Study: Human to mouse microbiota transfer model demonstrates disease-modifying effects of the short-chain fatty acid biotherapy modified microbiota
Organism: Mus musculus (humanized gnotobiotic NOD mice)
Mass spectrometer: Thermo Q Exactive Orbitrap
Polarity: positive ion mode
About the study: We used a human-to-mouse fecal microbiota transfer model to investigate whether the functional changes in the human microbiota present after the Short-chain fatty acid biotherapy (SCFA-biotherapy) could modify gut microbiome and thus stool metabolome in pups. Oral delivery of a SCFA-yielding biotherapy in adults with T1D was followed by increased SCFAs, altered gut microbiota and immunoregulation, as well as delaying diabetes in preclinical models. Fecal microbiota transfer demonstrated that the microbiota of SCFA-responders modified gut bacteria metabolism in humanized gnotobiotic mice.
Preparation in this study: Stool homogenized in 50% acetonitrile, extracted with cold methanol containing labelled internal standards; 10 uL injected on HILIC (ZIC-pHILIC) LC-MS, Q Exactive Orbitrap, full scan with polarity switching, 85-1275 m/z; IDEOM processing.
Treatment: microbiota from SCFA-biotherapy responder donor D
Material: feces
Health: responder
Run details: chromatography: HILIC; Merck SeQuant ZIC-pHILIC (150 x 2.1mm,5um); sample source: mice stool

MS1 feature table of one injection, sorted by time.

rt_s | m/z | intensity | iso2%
1587 | 97.992 | 4.9e6 | -
1624 | 234.078 | 4.7e6 | -
1625 | 317.173 | 3.3e6 | -
1625 | 312.217 | 1.3e6 | -
1625 | 221.118 | 1.6e6 | -
1625 | 203.107 | 1.1e6 | -
1626 | 165.055 | 3.0e6 | -
1626 | 183.066 | 2.3e6 | -
1626 | 161.097 | 2.1e6 | -
1626 | 277.180 | 1.4e6 | -
1627 | 294.207 | 1.6e6 | -
1627 | 104.071 | 1.4e6 | -
1627 | 296.223 | 1.3e6 | -
1627 | 196.955 | 1.2e6 | -
1628 | 102.092 | 1.6e6 | -
1629 | 171.113 | 2.8e6 | -
1637 | 194.118 | 2.3e6 | -
1638 | 340.329 | 1.3e6 | -
1641 | 349.265 | 1.5e6 | -
1641 | 271.061 | 1.3e6 | -
1643 | 144.139 | 2.7e6 | -
1643 | 462.350 | 1.1e6 | -
1645 | 177.055 | 3.3e6 | -
1645 | 304.249 | 1.1e6 | -
1645 | 199.170 | 1.1e6 | -
1646 | 253.192 | 1.3e6 | -
1647 | 149.024 | 4.2e6 | -
1647 | 278.213 | 3.7e6 | -
1647 | 223.097 | 3.5e6 | -
1647 | 360.182 | 2.5e6 | -
1647 | 197.129 | 1.2e6 | -
1648 | 341.764 | 5.4e6 | -
1648 | 254.175 | 1.2e6 | -
1648 | 243.207 | 1.1e6 | -
1649 | 158.154 | 5.1e6 | -
1649 | 279.159 | 3.6e6 | -
1649 | 343.154 | 2.7e6 | -
1649 | 343.295 | 1.5e6 | -
1649 | 238.145 | 1.5e6 | -
1649 | 456.353 | 1.4e6 | -
1649 | 256.155 | 1.2e6 | -
1649 | 453.397 | 1.1e6 | -
1649 | 200.202 | 5.2e6 | -
1649 | 220.134 | 1.9e6 | -
1649 | 172.170 | 1.8e6 | -
1649 | 209.165 | 1.7e6 | -
1649 | 453.410 | 1.6e6 | -
1649 | 192.139 | 1.5e6 | -
1649 | 238.181 | 1.5e6 | -
1649 | 227.199 | 1.1e6 | -
1650 | 400.245 | 4.0e6 | -
1650 | 155.118 | 1.3e6 | -
1651 | 351.251 | 5.0e6 | -
1651 | 228.196 | 4.7e6 | -
1651 | 497.338 | 4.2e6 | -
1651 | 383.218 | 3.2e6 | -
1651 | 222.149 | 3.2e6 | -
1651 | 475.326 | 2.7e6 | -
1651 | 217.108 | 1.9e6 | -
1651 | 316.189 | 1.8e6 | -
1651 | 228.232 | 1.6e6 | -
1651 | 393.312 | 1.3e6 | -
1651 | 215.176 | 1.3e6 | -
1651 | 234.134 | 1.3e6 | -
1651 | 275.176 | 1.1e6 | -
1651 | 85.064 | 1.0e6 | -
1652 | 701.494 | 3.8e6 | -
1652 | 227.678 | 2.1e6 | -
1652 | 207.160 | 1.6e6 | -
1652 | 272.259 | 1.1e6 | -
1653 | 114.092 | 1.9e6 | -
1653 | 405.199 | 1.4e6 | -
1653 | 234.186 | 1.3e6 | -
1653 | 331.756 | 1.3e6 | -
1655 | 172.134 | 2.5e6 | -
1655 | 342.266 | 1.0e6 | -
1656 | 340.192 | 2.0e6 | -
1656 | 340.339 | 1.5e6 | -
1656 | 453.292 | 1.3e6 | -
1656 | 453.239 | 1.1e6 | -
1660 | 236.074 | 1.0e6 | -
1661 | 225.197 | 3.0e6 | -
1663 | 180.103 | 1.3e6 | -
1670 | 198.005 | 1.3e6 | -
1698 | 112.087 | 1.9e6 | -
1699 | 340.294 | 1.3e6 | -
1701 | 122.097 | 1.4e6 | -
1702 | 701.495 | 3.2e6 | -
1704 | 682.520 | 1.3e6 | -
1705 | 340.226 | 2.4e6 | -
1705 | 340.303 | 2.3e6 | -
1706 | 331.255 | 3.1e6 | -
1706 | 340.204 | 1.2e6 | -
1710 | 340.316 | 1.3e6 | -
1711 | 351.752 | 1.9e6 | -
1712 | 277.230 | 1.9e6 | -
1715 | 340.340 | 1.3e6 | -
1754 | 151.033 | 1.7e6 | -
